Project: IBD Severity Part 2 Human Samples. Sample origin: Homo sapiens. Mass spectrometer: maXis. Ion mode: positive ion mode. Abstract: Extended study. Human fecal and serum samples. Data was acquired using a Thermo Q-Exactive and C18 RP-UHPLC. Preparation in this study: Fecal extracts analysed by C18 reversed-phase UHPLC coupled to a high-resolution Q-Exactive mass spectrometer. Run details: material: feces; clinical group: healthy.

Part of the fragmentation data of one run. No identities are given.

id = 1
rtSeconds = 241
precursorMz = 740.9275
#质荷比  相对强度
89.0584  100
133.0846  80
177.1092  95
265.1696  27
303.1686  37
405.2216  40
505.5426  26
732.9057  41
739.2995  25
739.3779  23
END

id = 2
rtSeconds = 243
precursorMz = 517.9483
#质荷比  相对强度
89.0605  54
137.0579  27
258.1194  27
303.1695  66
373.1757  31
398.3490  46
515.9318  100
516.1961  45
516.2397  38
516.2917  50
END

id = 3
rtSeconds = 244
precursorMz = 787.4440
#质荷比  相对强度
133.0823  56
177.1069  44
305.1566  32
466.2481  32
525.2928  44
591.3054  34
776.4412  51
783.2834  32
784.2292  33
784.4170  100
END

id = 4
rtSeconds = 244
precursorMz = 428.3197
#质荷比  相对强度
100.0719  31
116.0694  24
128.0716  45
161.1334  21
166.0850  18
181.1030  18
268.1747  19
273.2233  30
304.1259  19
428.3151  100
END

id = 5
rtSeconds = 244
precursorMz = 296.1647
#质荷比  相对强度
96.0801  27
110.0599  32
124.0758  100
125.0820  82
164.0704  29
211.1234  13
251.1097  17
283.1486  15
285.1602  39
286.1642  16
END

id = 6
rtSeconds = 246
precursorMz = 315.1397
#质荷比  相对强度
96.0821  11
110.0587  30
124.0752  80
125.0826  100
126.0914  98
132.0830  12
187.0779  14
189.1629  11
228.0782  10
256.0681  13
END

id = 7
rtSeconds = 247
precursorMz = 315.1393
#质荷比  相对强度
96.0822  8
110.0586  25
124.0747  100
125.0818  85
126.0903  56
134.0949  8
200.0654  9
254.0976  8
285.0999  7
309.0905  11
END

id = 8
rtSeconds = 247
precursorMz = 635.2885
#质荷比  相对强度
343.1369  18
345.1471  21
387.1312  100
388.1369  34
389.1392  16
512.2141  71
513.2287  21
615.2729  15
633.2813  13
635.2812  77
END

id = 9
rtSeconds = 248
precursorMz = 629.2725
#质荷比  相对强度
180.1013  19
343.1637  26
381.1138  29
382.1173  20
399.1216  62
401.1359  18
506.1937  99
507.2041  33
622.0262  25
629.2648  100
END

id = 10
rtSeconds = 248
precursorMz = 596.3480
#质荷比  相对强度
343.1651  43
344.1715  100
345.1732  41
346.1763  6
468.2467  17
469.2545  17
470.2611  8
593.3304  27
594.3357  12
END

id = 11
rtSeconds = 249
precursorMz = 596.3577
#质荷比  相对强度
343.1653  44
344.1714  100
345.1734  43
346.1783  5
468.2469  15
469.2544  15
470.2622  10
471.2668  3
593.3301  24
594.3339  10
END

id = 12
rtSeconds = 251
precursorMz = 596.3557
#质荷比  相对强度
343.1648  37
344.1714  100
345.1723  45
346.1739  7
467.2325  4
468.2494  18
469.2557  17
470.2615  15
593.3282  31
594.3345  12
END

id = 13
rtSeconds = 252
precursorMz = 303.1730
#质荷比  相对强度
67.0546  5
107.0852  6
120.0814  22
121.0884  21
124.0763  13
134.0970  6
162.0927  8
180.1019  100
212.1038  6
257.1274  5
END

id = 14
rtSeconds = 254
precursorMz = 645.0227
#质荷比  相对强度
160.0708  30
239.1127  34
303.1693  100
516.2239  32
613.3356  34
629.2567  30
639.1802  32
643.2994  51
END

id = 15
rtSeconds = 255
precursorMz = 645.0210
#质荷比  相对强度
166.0897  29
250.1180  25
303.1704  100
485.2425  29
486.0790  27
557.2089  25
559.7028  27
587.6503  27
626.3079  33
643.2983  58
END

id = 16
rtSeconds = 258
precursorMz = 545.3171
#质荷比  相对强度
180.0997  20
271.1460  28
297.1599  31
298.1664  36
406.2102  19
419.2185  20
420.2253  37
421.2366  100
422.2419  35
545.3112  32
END

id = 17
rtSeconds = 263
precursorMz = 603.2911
#质荷比  相对强度
84.0457  4
120.0795  4
124.0755  8
180.1010  100
255.1488  17
301.1572  8
302.1617  4
303.1702  26
304.1700  6
357.1808  13
END

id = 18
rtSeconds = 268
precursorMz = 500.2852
#质荷比  相对强度
105.0684  7
180.1015  20
229.1362  9
230.0690  8
343.1669  12
345.1580  7
380.3283  73
381.3373  38
382.3358  13
500.2822  100
END

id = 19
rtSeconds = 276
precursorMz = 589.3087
#质荷比  相对强度
343.1644  50
344.1690  16
348.2076  22
406.2117  21
421.2354  18
464.2191  100
465.2238  69
466.2311  43
467.2401  18
589.3033  20
END

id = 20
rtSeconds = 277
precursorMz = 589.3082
#质荷比  相对强度
343.1652  40
348.2068  24
392.1970  16
406.2130  18
421.2353  21
464.2166  100
465.2243  82
466.2310  42
467.2352  11
589.3007  20
END

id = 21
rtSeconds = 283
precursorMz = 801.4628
#质荷比  相对强度
180.1007  12
209.1276  19
303.1706  85
304.1736  24
374.2081  17
387.2160  23
499.2909  34
511.2924  100
512.2956  31
676.3693  13
END

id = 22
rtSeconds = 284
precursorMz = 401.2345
#质荷比  相对强度
148.1119  15
166.0854  64
180.1017  100
181.1052  13
254.1488  11
276.1468  27
303.1683  29
374.2076  25
387.2165  51
388.2192  11
END

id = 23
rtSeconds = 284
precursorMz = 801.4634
#质荷比  相对强度
180.1010  24
209.1303  16
303.1708  100
304.1735  21
374.2072  13
387.2128  25
499.2923  29
511.2917  95
512.2953  35
676.3701  14
END

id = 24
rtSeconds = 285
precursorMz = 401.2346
#质荷比  相对强度
124.0757  11
148.1106  14
166.0856  68
180.1011  100
254.1518  15
276.1469  27
303.1698  25
374.2045  14
387.2147  49
388.2200  11
END

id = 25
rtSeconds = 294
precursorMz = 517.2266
#质荷比  相对强度
139.0761  4
142.9376  100
144.9338  6
147.1144  3
149.1316  5
180.1012  6
239.0668  3
241.1839  4
356.1666  3
397.2713  6
END

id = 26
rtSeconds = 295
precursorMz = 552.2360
#质荷比  相对强度
395.2247  61
396.2324  21
413.2330  100
414.2375  31
431.2447  48
449.2607  19
493.1941  53
494.1956  17
511.2049  68
529.2172  53
END

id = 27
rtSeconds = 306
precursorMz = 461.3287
#质荷比  相对强度
97.0633  6
131.0690  5
149.1282  9
209.1313  6
253.1979  7
297.1017  6
356.0938  5
404.8366  5
443.2419  5
461.3224  100
END

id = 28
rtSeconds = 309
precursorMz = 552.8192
#质荷比  相对强度
180.1009  13
291.1706  10
357.2829  11
493.1928  26
511.2040  54
512.2050  33
529.2147  100
530.2131  33
531.2131  14
547.2221  30
END

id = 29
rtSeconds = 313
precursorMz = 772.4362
#质荷比  相对强度
180.1018  56
303.1705  99
304.1734  21
357.1797  100
358.1843  32
482.2638  92
483.2696  30
484.2722  7
647.3442  24
648.3466  9
END

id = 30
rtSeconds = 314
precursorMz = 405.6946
#质荷比  相对强度
166.0859  100
180.1016  86
181.1068  8
303.1708  14
329.1166  8
341.1156  8
357.1794  19
359.1298  15
365.1401  7
377.1350  17
END

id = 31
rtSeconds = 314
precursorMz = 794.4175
#质荷比  相对强度
303.1727  8
313.1539  5
492.2487  44
493.2479  12
494.2391  4
504.2505  27
505.2478  9
506.1907  5
520.2168  5
794.4112  100
END

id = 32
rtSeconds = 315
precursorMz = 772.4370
#质荷比  相对强度
180.1014  71
303.1710  95
304.1742  24
357.1809  100
358.1854  29
359.1862  11
482.2647  83
483.2678  22
647.3430  25
648.3470  12
END

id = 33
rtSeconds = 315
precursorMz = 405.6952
#质荷比  相对强度
124.0736  14
166.0860  83
180.1023  100
303.1723  11
341.1171  16
359.1276  30
377.1378  24
383.1279  9
396.1325  15
397.1407  19
END

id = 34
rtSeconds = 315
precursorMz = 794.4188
#质荷比  相对强度
303.1754  6
314.1568  8
357.1808  7
380.1629  5
381.1834  8
492.2449  50
493.2519  14
504.2495  35
505.2439  10
794.4092  100
END

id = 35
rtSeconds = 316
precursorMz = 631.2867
#质荷比  相对强度
329.1184  40
330.1209  9
347.1268  67
348.1259  14
365.1373  63
452.1853  13
506.1983  21
508.2123  25
509.2122  18
631.2787  100
END

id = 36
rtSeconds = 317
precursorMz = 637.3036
#质荷比  相对强度
180.1033  11
224.0661  30
313.1506  18
335.1327  100
336.1379  24
347.1369  23
365.1414  15
387.1254  36
512.2211  19
637.3002  44
END

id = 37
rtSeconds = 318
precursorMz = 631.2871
#质荷比  相对强度
180.1013  25
303.1708  11
329.1178  40
347.1272  64
365.1380  67
452.1862  19
506.1966  26
508.2116  32
509.2126  11
631.2801  100
END

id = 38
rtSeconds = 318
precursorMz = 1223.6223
#质荷比  相对强度
303.1710  3
615.3173  22
616.3198  3
631.2800  31
632.2902  12
633.2819  2
637.3013  8
638.3033  3
1223.6066  100
END

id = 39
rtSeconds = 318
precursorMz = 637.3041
#质荷比  相对强度
224.0643  28
313.1531  33
335.1339  100
336.1356  22
347.1331  44
353.1439  14
387.1293  31
512.2090  18
617.2892  20
637.2966  59
END

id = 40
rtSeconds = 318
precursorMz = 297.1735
#质荷比  相对强度
110.0585  17
124.0742  18
125.0819  23
126.0916  50
131.0728  88
154.0749  86
164.0713  16
166.0858  100
179.0930  13
180.1016  70
END

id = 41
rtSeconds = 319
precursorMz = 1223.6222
#质荷比  相对强度
615.3151  38
616.3306  6
631.2814  28
632.2841  11
633.2890  6
637.2968  14
1223.6078  100
END

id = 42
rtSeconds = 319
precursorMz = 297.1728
#质荷比  相对强度
110.0600  29
124.0748  30
125.0820  41
126.0905  31
131.0721  86
154.0751  62
164.0717  16
166.0856  100
179.0928  15
180.1017  75
END

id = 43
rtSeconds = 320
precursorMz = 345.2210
#质荷比  相对强度
146.0587  52
147.0557  28
161.0722  26
170.0602  28
180.1010  58
184.0758  51
185.0729  34
284.1996  30
285.1957  100
286.2010  32
END

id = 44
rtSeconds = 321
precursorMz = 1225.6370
#质荷比  相对强度
593.3334  7
615.3179  49
616.3215  7
617.3306  6
631.2801  36
632.2839  8
633.2868  5
637.2940  44
638.3080  10
1223.6078  100
END

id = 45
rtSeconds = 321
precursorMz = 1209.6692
#质荷比  相对强度
615.3154  100
616.3190  40
617.3228  15
618.3329  4
END

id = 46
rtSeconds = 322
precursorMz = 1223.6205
#质荷比  相对强度
303.1730  1
615.3155  9
616.3129  3
631.2829  21
632.2819  6
633.2838  3
634.3032  1
637.2960  15
638.3001  3
1223.6088  100
END

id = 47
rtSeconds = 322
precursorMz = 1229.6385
#质荷比  相对强度
615.3162  94
616.3188  37
617.3273  16
633.2940  13
637.2967  100
638.3010  28
639.3080  18
1225.6200  61
1226.6305  35
1227.6219  19
END

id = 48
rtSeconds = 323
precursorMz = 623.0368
#质荷比  相对强度
393.9688  14
413.9793  10
415.9723  11
455.9881  11
475.9927  21
477.9887  35
540.0065  96
541.0096  11
558.0161  31
623.0331  100
END

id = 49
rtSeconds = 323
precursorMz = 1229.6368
#质荷比  相对强度
615.3144  100
616.3216  24
617.3191  16
633.2899  11
637.2989  84
638.3011  30
639.3037  12
1225.6145  59
1226.6302  33
1227.6274  28
END

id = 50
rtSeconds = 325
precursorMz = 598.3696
#质荷比  相对强度
124.0758  3
180.1016  100
181.1047  17
182.1074  3
303.1696  27
304.1733  11
305.1793  6
344.1691  2
345.1776  3
470.2640  4
END

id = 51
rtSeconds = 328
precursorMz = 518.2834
#质荷比  相对强度
395.2250  26
413.2352  77
414.2419  26
429.2311  15
431.2477  83
432.2485  26
449.2558  100
450.2614  30
465.2520  54
467.2661  64
END

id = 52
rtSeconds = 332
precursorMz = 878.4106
#质荷比  相对强度
308.1260  100
309.1288  32
312.1535  5
326.1336  20
540.0468  6
593.2670  14
END

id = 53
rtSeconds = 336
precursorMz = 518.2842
#质荷比  相对强度
395.2264  18
413.2365  67
414.2416  21
431.2466  100
432.2512  30
449.2575  80
450.2624  32
467.2668  35
468.2721  9
495.2638  8
END

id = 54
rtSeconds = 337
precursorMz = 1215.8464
#质荷比  相对强度
823.5409  100
824.5435  48
825.5462  16
826.5478  4
827.5427  3
829.5590  3
1215.8353  14
END

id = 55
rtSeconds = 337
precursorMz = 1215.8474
#质荷比  相对强度
821.5192  4
823.5412  100
824.5437  46
825.5479  12
826.5504  4
829.5581  3
841.5611  2
1215.8341  12
END

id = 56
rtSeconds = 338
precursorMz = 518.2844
#质荷比  相对强度
395.2277  24
413.2352  90
414.2391  20
431.2469  100
432.2498  32
449.2564  89
450.2607  25
467.2689  53
468.2695  13
495.2644  11
END

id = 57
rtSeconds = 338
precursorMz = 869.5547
#质荷比  相对强度
437.2587  7
438.2655  4
473.2424  7
475.2413  5
475.3381  4
823.5375  100
824.5417  49
825.5412  13
826.5464  3
827.5299  4
END

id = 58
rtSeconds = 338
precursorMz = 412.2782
#质荷比  相对强度
121.1013  11
135.1193  10
161.1306  19
175.1484  10
275.2022  13
357.2784  100
358.2814  12
375.2934  11
409.2551  11
410.1482  34
END

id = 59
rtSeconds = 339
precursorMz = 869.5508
#质荷比  相对强度
358.2831  3
413.2667  100
414.2708  22
415.2812  28
431.2721  6
473.2396  3
821.5120  7
822.5274  7
823.5354  11
824.5359  6
END

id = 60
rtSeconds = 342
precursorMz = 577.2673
#质荷比  相对强度
135.1183  13
397.2397  41
415.2545  57
416.2587  23
433.2610  42
495.2065  100
496.2132  23
497.2147  17
513.2177  85
514.2250  28
END

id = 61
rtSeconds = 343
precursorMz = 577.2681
#质荷比  相对强度
180.0993  9
397.2399  40
415.2505  95
416.2545  11
433.2661  45
495.2055  89
496.2105  20
513.2166  100
514.2261  28
515.2176  9
END

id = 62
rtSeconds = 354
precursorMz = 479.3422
#质荷比  相对强度
90.9771  5
395.2278  14
413.2380  39
414.2436  9
431.2463  68
432.2510  27
437.2606  12
449.2585  100
450.2580  28
467.2774  13
END

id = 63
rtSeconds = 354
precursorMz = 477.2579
#质荷比  相对强度
395.2336  19
413.2383  28
414.2383  8
431.2470  83
432.2458  9
433.2538  7
449.2566  100
450.2574  26
451.2648  6
467.2711  21
END

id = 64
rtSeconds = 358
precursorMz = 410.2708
#质荷比  相对强度
95.0844  17
107.0849  21
121.0998  17
135.1167  22
161.1300  25
163.1487  16
175.1458  16
357.2789  100
358.2810  17
395.2234  71
END

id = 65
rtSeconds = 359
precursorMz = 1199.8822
#质荷比  相对强度
415.2820  61
416.2852  15
417.2885  3
433.2923  8
608.4193  3
608.9210  3
807.5750  100
808.5785  52
809.5811  14
810.5853  2
END

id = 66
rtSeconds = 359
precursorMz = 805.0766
#质荷比  相对强度
357.2784  5
415.2818  100
416.2853  20
417.2879  3
433.2920  15
434.2961  3
608.4194  32
608.9213  22
609.4221  11
609.9240  3
END

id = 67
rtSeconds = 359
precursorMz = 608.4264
#质荷比  相对强度
357.2786  100
358.2824  31
359.2847  5
403.2693  6
412.2731  10
412.7752  5
421.2773  5
431.2461  5
449.2571  9
608.4183  14
END

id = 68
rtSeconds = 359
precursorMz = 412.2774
#质荷比  相对强度
135.1160  10
149.1319  6
175.1477  6
195.1387  7
215.1790  8
221.1526  8
247.1680  10
357.2782  100
358.2818  31
395.2241  7
END

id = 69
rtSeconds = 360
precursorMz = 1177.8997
#质荷比  相对强度
357.2789  71
358.2823  18
375.2896  35
376.2926  9
393.3000  7
767.5826  10
768.5863  5
785.5934  100
786.5967  52
787.5997  14
END

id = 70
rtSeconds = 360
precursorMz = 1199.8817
#质荷比  相对强度
415.2822  65
416.2855  16
417.2891  3
433.2929  10
434.2961  3
608.4218  4
608.9205  3
807.5753  100
808.5787  51
809.5817  14
END

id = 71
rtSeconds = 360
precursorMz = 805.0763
#质荷比  相对强度
357.2790  5
413.2664  8
415.2820  100
416.2858  21
433.2922  16
434.2953  3
608.4200  28
608.9216  21
609.4221  9
609.9255  3
END

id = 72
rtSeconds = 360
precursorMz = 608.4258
#质荷比  相对强度
339.2695  6
357.2785  100
358.2823  32
403.2696  7
412.2735  10
412.7739  5
421.2784  4
449.2599  7
467.2691  5
608.4196  15
END

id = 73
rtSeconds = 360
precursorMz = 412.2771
#质荷比  相对强度
149.1329  6
161.1318  7
175.1465  5
215.1790  7
221.1512  5
261.1858  5
275.1993  6
339.2685  6
357.2791  100
358.2823  30
END

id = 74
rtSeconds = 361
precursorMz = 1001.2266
#质荷比  相对强度
607.4081  6
607.9160  5
608.4188  100
608.9209  75
609.4220  35
609.9254  13
610.4149  4
804.5659  13
805.0679  13
805.5660  7
END

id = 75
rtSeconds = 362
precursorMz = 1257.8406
#质荷比  相对强度
473.2403  100
474.2426  27
475.2372  39
476.2407  9
829.5605  8
830.5591  4
865.5303  40
866.5349  29
867.5322  26
868.5389  9
END

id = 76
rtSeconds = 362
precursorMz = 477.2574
#质荷比  相对强度
395.2236  18
396.2270  14
413.2378  37
415.2859  31
416.2851  18
431.2476  97
432.2530  26
449.2556  100
450.2606  26
467.2690  32
END

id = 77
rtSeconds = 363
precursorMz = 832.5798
#质荷比  相对强度
299.2572  50
300.2598  12
357.2784  52
383.3289  19
401.3377  15
422.2643  29
437.2634  34
438.2688  14
440.2747  100
441.2812  21
END

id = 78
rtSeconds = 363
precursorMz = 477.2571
#质荷比  相对强度
306.2779  61
395.2235  32
413.2359  58
415.2762  28
431.2445  100
432.2517  38
449.2551  78
450.2552  20
467.2700  43
474.3243  21
END

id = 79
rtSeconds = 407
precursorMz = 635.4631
#质荷比  相对强度
224.0660  6
243.0886  6
335.1353  9
337.2038  56
338.2097  6
339.1884  6
355.2155  100
356.2237  19
373.2267  11
374.2300  6
END

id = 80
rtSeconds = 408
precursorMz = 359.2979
#质荷比  相对强度
81.0695  68
93.0688  28
95.0851  56
107.0845  84
109.1008  77
121.1016  64
133.1021  30
135.1162  100
149.1323  79
163.1483  45
END

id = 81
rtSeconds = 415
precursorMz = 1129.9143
#质荷比  相对强度
341.2839  8
359.2945  100
360.2979  26
361.3002  3
717.5815  2
735.5923  6
736.5977  3
753.6030  11
754.6069  6
END

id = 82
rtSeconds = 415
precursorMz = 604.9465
#质荷比  相对强度
163.1471  7
177.1666  6
195.1373  7
341.2832  9
357.2781  13
359.2937  100
360.2979  27
397.2399  7
415.2493  15
433.2629  19
END

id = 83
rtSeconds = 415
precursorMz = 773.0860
#质荷比  相对强度
357.2776  2
359.2942  18
360.2984  4
399.2870  100
400.2913  21
401.2953  2
755.5272  5
756.5304  2
END

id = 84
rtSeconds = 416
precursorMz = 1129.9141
#质荷比  相对强度
341.2841  8
342.2881  2
359.2948  100
360.2981  25
361.3008  3
717.5829  2
735.5925  6
736.5971  3
753.6031  10
754.6056  6
END

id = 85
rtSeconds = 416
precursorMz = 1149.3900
#质荷比  相对强度
399.2876  100
400.2926  18
587.4382  15
587.9368  13
772.5766  53
773.0789  64
773.5799  31
774.0844  14
775.5848  48
776.5878  22
END

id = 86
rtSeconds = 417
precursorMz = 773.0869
#质荷比  相对强度
341.2831  3
357.2780  2
359.2958  17
360.2974  4
394.3289  2
399.2870  100
400.2899  21
401.2968  3
755.5281  5
END

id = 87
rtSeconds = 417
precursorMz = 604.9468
#质荷比  相对强度
149.1313  8
249.1842  5
357.2784  16
359.2939  100
360.2986  30
397.2422  6
415.2520  19
416.2513  6
433.2627  11
434.2653  6
END

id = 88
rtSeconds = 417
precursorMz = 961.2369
#质荷比  相对强度
359.2959  100
360.3019  27
399.2861  57
587.4352  46
587.9340  39
737.0564  39
764.0684  29
772.5811  33
773.0848  39
773.5795  34
END

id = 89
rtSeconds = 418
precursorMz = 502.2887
#质荷比  相对强度
397.2431  27
398.2461  7
415.2513  60
416.2515  14
433.2631  71
434.2638  27
451.2735  100
452.2777  29
453.2801  5
499.3755  5
END

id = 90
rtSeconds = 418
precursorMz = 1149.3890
#质荷比  相对强度
399.2865  100
400.2899  21
772.5678  18
773.0844  21
773.5752  15
774.0729  4
775.5853  52
776.5988  23
777.5952  8
960.7092  7
END

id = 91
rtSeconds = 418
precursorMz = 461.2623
#质荷比  相对强度
95.0843  5
397.2431  28
398.2453  10
415.2528  60
416.2561  19
433.2643  68
434.2646  28
435.2706  7
451.2744  100
452.2789  25
END

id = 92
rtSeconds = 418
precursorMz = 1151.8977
#质荷比  相对强度
359.2954  18
399.2880  100
400.2902  29
401.2925  9
587.4310  6
736.5554  5
737.0599  5
772.5773  8
773.0738  8
775.5847  10
END

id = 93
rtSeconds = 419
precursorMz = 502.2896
#质荷比  相对强度
397.2401  21
398.2447  5
415.2514  56
416.2555  14
433.2635  73
434.2654  19
451.2730  100
452.2739  23
469.2870  4
499.3715  5
END

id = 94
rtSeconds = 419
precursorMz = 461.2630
#质荷比  相对强度
165.0894  21
397.2419  75
398.2386  14
403.2573  11
415.2514  74
416.2528  21
433.2638  95
434.2671  18
451.2761  100
452.2758  37
END

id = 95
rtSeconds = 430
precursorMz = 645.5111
#质荷比  相对强度
89.0597  3
343.2138  4
345.2367  100
346.2440  20
346.2709  27
347.2710  8
357.2325  2
360.2328  3
361.2242  6
379.2354  3
END

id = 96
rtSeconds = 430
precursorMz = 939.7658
#质荷比  相对强度
345.2375  6
357.2301  5
639.4871  100
640.4904  33
641.4930  11
END

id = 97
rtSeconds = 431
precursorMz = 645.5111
#质荷比  相对强度
339.2188  8
345.2395  100
346.2442  32
346.2696  37
347.2728  8
357.2319  5
358.2297  5
361.2238  6
363.2374  5
642.3906  8
END

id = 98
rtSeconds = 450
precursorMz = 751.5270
#质荷比  相对强度
80.9484  1
90.9764  1
226.9490  1
262.9262  1
288.9254  1
333.2414  4
357.2772  1
377.2693  1
471.3324  1
751.5183  100
END

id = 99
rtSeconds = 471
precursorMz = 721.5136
#质荷比  相对强度
310.9249  5
721.5067  100
END

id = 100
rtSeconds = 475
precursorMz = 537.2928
#质荷比  相对强度
422.2512  5
436.2174  4
437.2710  15
441.2170  4
449.2271  4
497.2776  7
509.2901  46
510.2969  13
522.2654  4
537.2874  100
END

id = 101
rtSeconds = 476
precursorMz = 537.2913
#质荷比  相对强度
80.9478  8
95.0859  6
449.2360  6
497.2845  10
509.2884  52
510.2940  10
511.2935  6
522.2650  15
523.2716  6
537.2848  100
END

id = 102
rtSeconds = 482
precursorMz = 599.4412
#质荷比  相对强度
319.1939  44
320.1967  12
325.2064  4
337.2064  100
338.2092  24
341.2002  5
355.2139  13
356.2095  3
357.2247  3
END

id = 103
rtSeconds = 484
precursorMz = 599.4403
#质荷比  相对强度
158.9632  5
319.1957  44
320.2057  6
323.2001  5
325.2095  5
326.2165  4
337.2053  100
338.2086  22
355.2094  13
356.2232  4
END

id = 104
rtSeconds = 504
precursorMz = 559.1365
#质荷比  相对强度
226.9500  6
266.8875  5
301.2121  9
556.3566  5
559.1312  100
END

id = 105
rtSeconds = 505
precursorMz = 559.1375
#质荷比  相对强度
64.9757  5
128.9521  6
277.0706  5
285.0129  5
301.0533  7
301.2022  8
357.0682  5
358.0664  5
559.1309  100
END

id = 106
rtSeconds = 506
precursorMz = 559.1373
#质荷比  相对强度
73.0472  6
80.9450  3
227.0425  2
232.9811  3
268.9945  3
355.0630  3
359.0637  3
559.1296  100
END

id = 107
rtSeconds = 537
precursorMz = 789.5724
#质荷比  相对强度
788.9168  2
789.5645  100
END

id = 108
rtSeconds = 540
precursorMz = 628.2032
#质荷比  相对强度
223.0640  45
225.0429  26
285.0097  33
299.0604  34
341.0169  16
355.0679  100
356.0679  44
357.0617  14
359.0262  18
371.1046  20
END

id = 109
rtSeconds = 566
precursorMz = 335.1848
#质荷比  相对强度
83.0852  73
97.0643  38
97.1006  100
100.0760  41
107.0851  38
109.1007  69
111.0796  46
111.1163  59
121.1002  48
135.1161  62
END

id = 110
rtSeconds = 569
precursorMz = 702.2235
#质荷比  相对强度
223.0615  80
281.0501  42
299.0588  68
341.0159  35
355.0685  100
356.0731  60
357.0726  48
359.0319  43
371.0997  53
429.0862  68
END

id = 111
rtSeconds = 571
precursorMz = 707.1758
#质荷比  相对强度
223.0650  2
225.0602  2
299.0618  2
355.0703  3
356.0763  2
357.0672  3
359.0279  3
372.1013  2
431.0954  2
707.1691  100
END

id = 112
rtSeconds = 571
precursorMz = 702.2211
#质荷比  相对强度
223.0633  44
225.0450  18
285.0076  24
297.0830  17
299.0587  36
355.0686  100
356.0682  19
359.0282  24
371.0998  22
429.0882  27
END

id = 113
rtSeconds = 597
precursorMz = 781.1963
#质荷比  相对强度
223.0608  4
299.0607  7
355.0714  10
356.0694  11
357.0699  8
359.0278  3
361.0260  4
371.1053  3
373.0971  4
781.1865  100
END

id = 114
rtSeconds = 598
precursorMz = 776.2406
#质荷比  相对强度
223.0605  20
297.0802  19
299.0628  35
355.0714  100
356.0677  34
371.1022  57
373.0872  22
429.0892  45
430.0865  23
445.1173  25
END

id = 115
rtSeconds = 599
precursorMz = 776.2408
#质荷比  相对强度
223.0653  21
299.0646  18
355.0693  100
356.0714  21
357.0696  25
359.0287  21
371.0993  37
372.1032  17
429.0865  27
430.0898  16
END

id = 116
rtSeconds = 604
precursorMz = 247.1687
#质荷比  相对强度
76.9327  11
80.9480  6
107.0680  6
116.9577  6
117.9585  10
124.0863  100
147.9582  8
148.0885  25
END

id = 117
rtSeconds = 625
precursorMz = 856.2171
#质荷比  相对强度
299.0627  17
301.0574  15
355.0703  39
356.0705  29
357.0681  39
371.1003  18
372.1049  18
373.0979  22
431.0881  28
856.2083  100
END

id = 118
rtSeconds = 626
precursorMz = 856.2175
#质荷比  相对强度
299.0634  28
355.0705  46
356.0690  28
357.0677  46
371.1022  36
373.0970  24
429.0829  21
431.0910  20
447.1176  18
856.2100  100
END
